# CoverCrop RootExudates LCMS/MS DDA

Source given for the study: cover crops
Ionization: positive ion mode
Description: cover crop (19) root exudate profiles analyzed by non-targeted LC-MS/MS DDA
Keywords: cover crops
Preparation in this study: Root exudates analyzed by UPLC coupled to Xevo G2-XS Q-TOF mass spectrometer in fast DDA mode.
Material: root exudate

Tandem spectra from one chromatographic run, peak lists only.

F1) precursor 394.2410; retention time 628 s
BEGIN PEAKS
83.087 47
86.063 84
89.060 60
133.085 76
197.133 234
199.145 56
207.119 127
221.226 45
228.139 44
239.174 416
239.190 210
240.186 76
241.191 105
241.203 144
243.889 51
284.198 127
290.831 45
312.184 234
312.197 999
313.211 295
354.166 45
367.298 93
END PEAKS

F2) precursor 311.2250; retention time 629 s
BEGIN PEAKS
81.075 329
97.099 402
135.118 426
136.129 536
137.129 292
137.138 999
150.102 402
151.108 341
163.149 451
183.073 317
186.135 341
189.140 329
199.146 585
226.088 304
236.146 524
242.191 500
253.143 341
256.124 365
267.132 329
293.164 292
294.228 317
295.149 365
END PEAKS

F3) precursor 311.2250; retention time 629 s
BEGIN PEAKS
87.032 396
109.033 444
109.101 634
124.016 444
125.021 412
125.056 396
147.127 920
158.001 508
161.101 714
164.156 476
197.122 539
200.028 412
206.191 492
228.142 856
233.077 381
240.166 412
241.191 999
261.256 381
270.131 840
293.227 500
294.210 396
295.226 428
END PEAKS

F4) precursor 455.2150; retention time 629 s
BEGIN PEAKS
138.060 354
138.066 999
139.065 200
223.098 170
223.253 177
226.063 207
226.094 170
255.141 281
256.110 170
273.871 207
315.159 192
331.730 177
372.290 274
373.003 244
373.279 170
374.285 362
383.208 177
388.711 237
411.242 244
415.258 421
437.296 185
437.312 200
END PEAKS

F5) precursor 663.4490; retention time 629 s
BEGIN PEAKS
133.086 480
206.133 467
264.277 337
266.255 376
296.240 545
363.167 350
468.662 467
470.441 428
520.465 999
523.478 311
552.136 519
553.366 778
577.397 506
601.223 337
603.356 610
622.573 363
623.070 675
END PEAKS

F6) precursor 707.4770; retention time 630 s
BEGIN PEAKS
117.093 152
133.077 152
144.075 197
285.166 130
335.134 152
359.160 158
389.243 119
455.292 107
487.158 119
512.319 113
539.257 175
563.197 158
566.519 124
568.163 113
575.988 124
612.886 124
624.977 124
636.405 113
662.358 113
693.955 113
701.678 119
701.759 999
END PEAKS

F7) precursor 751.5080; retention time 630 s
BEGIN PEAKS
185.142 10
208.127 18
208.143 9
272.139 9
419.218 9
425.840 10
459.278 9
467.198 11
504.814 10
507.208 10
516.198 9
555.127 12
607.947 13
669.175 11
678.405 15
697.213 9
700.733 14
702.391 9
702.874 9
709.384 13
742.842 13
751.516 999
END PEAKS

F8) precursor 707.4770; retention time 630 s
BEGIN PEAKS
139.911 535
234.080 731
319.244 535
329.204 553
345.238 999
367.190 428
386.314 446
404.781 946
471.277 803
483.945 500
535.141 410
566.528 500
577.313 410
580.397 428
588.400 446
615.872 624
630.966 696
649.453 535
END PEAKS

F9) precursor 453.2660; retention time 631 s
BEGIN PEAKS
81.038 714
83.085 396
157.067 268
168.964 383
185.125 255
188.154 332
200.197 268
208.070 332
280.163 268
294.810 306
341.220 306
371.126 536
371.162 999
371.177 357
372.268 651
382.367 294
386.192 549
396.368 408
407.225 281
412.288 357
413.270 255
413.289 255
END PEAKS

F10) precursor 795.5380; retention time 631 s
BEGIN PEAKS
242.082 8
275.121 13
311.192 14
356.130 8
371.214 11
389.222 19
403.196 10
469.679 8
502.700 10
528.885 10
554.679 26
568.455 9
598.414 18
652.458 14
672.938 8
679.351 12
693.984 8
694.964 10
708.382 8
736.960 9
739.431 9
795.541 999
END PEAKS

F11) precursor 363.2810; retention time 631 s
BEGIN PEAKS
57.074 76
71.086 53
85.104 120
86.105 53
89.060 999
89.067 235
90.064 62
98.986 91
107.072 114
112.125 73
133.067 56
133.085 290
133.094 71
163.108 62
194.114 85
195.113 53
202.009 53
213.091 53
216.182 65
217.084 65
281.116 56
347.190 256
END PEAKS

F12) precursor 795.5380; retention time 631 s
BEGIN PEAKS
184.066 7
413.262 7
426.226 7
435.229 9
467.187 11
483.465 7
515.079 18
525.243 7
550.266 9
575.364 11
599.278 9
680.349 7
681.277 10
693.876 16
695.343 21
713.934 7
728.824 7
737.708 9
743.969 7
771.284 23
782.016 9
795.542 999
END PEAKS

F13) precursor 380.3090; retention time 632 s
BEGIN PEAKS
83.090 116
89.061 999
90.074 128
121.101 92
125.136 80
127.145 190
133.081 124
133.088 476
133.098 107
151.097 116
164.931 71
219.125 149
225.129 164
250.821 83
256.086 71
277.204 74
295.198 74
297.234 74
312.253 92
335.249 89
362.222 95
363.284 170
END PEAKS

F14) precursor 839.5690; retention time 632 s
BEGIN PEAKS
191.993 26
235.029 21
271.105 22
301.085 22
422.767 37
425.260 31
435.183 20
475.300 20
538.262 27
585.631 25
588.380 29
596.007 20
663.356 22
680.832 35
683.313 26
716.425 21
717.997 31
731.550 39
757.879 20
778.550 21
825.610 27
839.563 999
END PEAKS

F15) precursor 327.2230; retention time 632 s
BEGIN PEAKS
57.069 532
95.089 315
96.966 272
135.109 651
159.087 554
160.088 261
175.136 304
177.095 358
201.165 510
223.095 326
223.214 250
239.084 565
239.153 999
253.196 250
269.187 261
281.133 619
295.133 261
297.243 293
310.148 413
310.173 478
310.196 261
327.222 515
END PEAKS

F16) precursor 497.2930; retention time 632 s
BEGIN PEAKS
95.080 547
109.063 396
133.083 396
163.147 339
167.015 641
170.964 377
172.157 377
203.031 339
240.148 396
282.139 377
309.278 339
311.156 547
354.112 396
355.004 358
368.206 415
379.201 585
414.967 358
430.239 471
457.350 434
467.278 434
479.282 999
481.216 358
END PEAKS

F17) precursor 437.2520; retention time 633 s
BEGIN PEAKS
89.052 732
89.066 413
133.087 395
133.092 999
159.132 479
181.995 878
197.008 359
199.026 439
199.061 346
271.213 373
278.798 692
309.060 346
321.236 346
355.187 586
355.313 534
355.324 831
369.264 386
373.293 373
396.256 610
396.271 359
397.171 386
397.286 359
END PEAKS

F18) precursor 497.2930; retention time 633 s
BEGIN PEAKS
117.055 489
127.093 408
133.084 999
149.101 591
200.959 387
211.043 510
311.258 571
311.313 408
321.327 632
356.324 387
356.803 387
364.382 571
377.048 449
403.242 510
441.307 612
453.264 673
458.195 469
470.425 999
479.303 510
479.343 428
484.866 816
487.927 530
END PEAKS

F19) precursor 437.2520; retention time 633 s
BEGIN PEAKS
89.061 789
133.095 544
145.064 403
150.043 754
164.926 421
171.035 421
191.117 491
195.140 999
218.098 754
240.191 438
246.960 579
273.189 561
307.105 421
339.134 438
346.167 456
353.177 509
371.998 456
396.256 649
397.211 491
409.778 403
421.347 544
437.256 879
END PEAKS

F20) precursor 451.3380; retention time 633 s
BEGIN PEAKS
71.086 237
85.095 75
85.102 164
89.060 999
90.067 149
99.120 120
113.136 109
133.080 161
133.088 183
133.097 55
177.112 98
217.201 51
233.185 73
247.090 107
293.057 62
304.913 51
306.819 51
328.928 70
369.343 75
371.157 111
385.182 58
449.195 122
END PEAKS

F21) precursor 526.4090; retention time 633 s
BEGIN PEAKS
69.034 105
71.087 82
83.082 94
85.102 94
89.060 158
89.065 279
95.088 97
133.088 999
170.864 91
177.108 102
179.103 97
221.135 77
265.169 128
272.276 91
303.205 77
327.206 363
328.203 77
347.106 80
387.341 139
460.793 80
485.276 122
509.412 162
END PEAKS

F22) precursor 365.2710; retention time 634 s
BEGIN PEAKS
241.086 28
283.222 999
284.222 64
END PEAKS

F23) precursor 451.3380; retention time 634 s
BEGIN PEAKS
71.083 83
85.099 136
85.105 111
89.060 999
90.061 138
111.124 89
112.903 61
133.087 317
133.099 120
151.097 65
159.051 79
165.094 71
167.038 81
177.113 77
197.131 61
224.108 89
255.133 73
287.173 69
370.996 57
391.213 59
405.252 122
411.220 63
END PEAKS

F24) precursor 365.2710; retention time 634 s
BEGIN PEAKS
98.983 24
177.099 51
191.105 39
283.221 999
284.221 79
284.236 20
325.219 47
END PEAKS

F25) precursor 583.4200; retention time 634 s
BEGIN PEAKS
57.068 97
71.082 115
89.060 339
91.073 76
100.117 76
103.069 91
111.117 131
133.086 999
167.147 213
169.192 155
177.116 79
195.121 91
257.251 79
327.194 140
328.202 106
341.181 91
383.329 109
412.174 85
453.248 106
497.289 82
524.948 94
541.479 82
END PEAKS

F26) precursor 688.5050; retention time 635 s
BEGIN PEAKS
85.104 97
89.061 519
117.091 162
117.100 125
133.087 999
134.085 102
177.114 331
177.125 147
213.225 292
221.141 410
257.250 752
265.161 104
301.280 115
308.741 89
371.221 157
415.252 115
428.113 110
496.002 162
504.937 120
630.892 159
671.502 460
672.495 360
END PEAKS

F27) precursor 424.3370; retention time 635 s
BEGIN PEAKS
89.052 386
121.107 277
133.080 287
133.092 870
175.156 267
177.111 287
182.107 415
204.151 297
231.184 277
238.192 297
244.155 257
323.192 267
327.083 424
327.137 435
336.210 307
365.196 386
383.207 999
384.226 574
385.174 392
385.190 584
407.340 564
422.366 405
END PEAKS

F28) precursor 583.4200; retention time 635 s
BEGIN PEAKS
71.089 144
85.101 259
89.051 92
89.058 699
133.084 999
133.093 273
134.092 93
148.061 102
169.202 129
177.113 381
257.253 123
257.265 114
265.174 165
327.203 105
377.148 120
383.282 93
453.341 111
496.395 105
512.004 169
543.180 211
565.026 150
565.165 129
END PEAKS

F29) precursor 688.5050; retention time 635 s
BEGIN PEAKS
89.059 280
131.073 214
133.085 999
133.095 362
134.091 85
161.114 95
175.097 95
177.107 120
177.117 354
213.218 101
221.145 227
257.251 527
301.273 491
309.192 90
337.295 150
363.323 147
397.256 156
503.309 130
655.429 82
671.495 412
672.507 375
688.511 572
END PEAKS

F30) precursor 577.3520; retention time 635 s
BEGIN PEAKS
577.306 7
577.371 999
577.438 10
577.844 20
END PEAKS
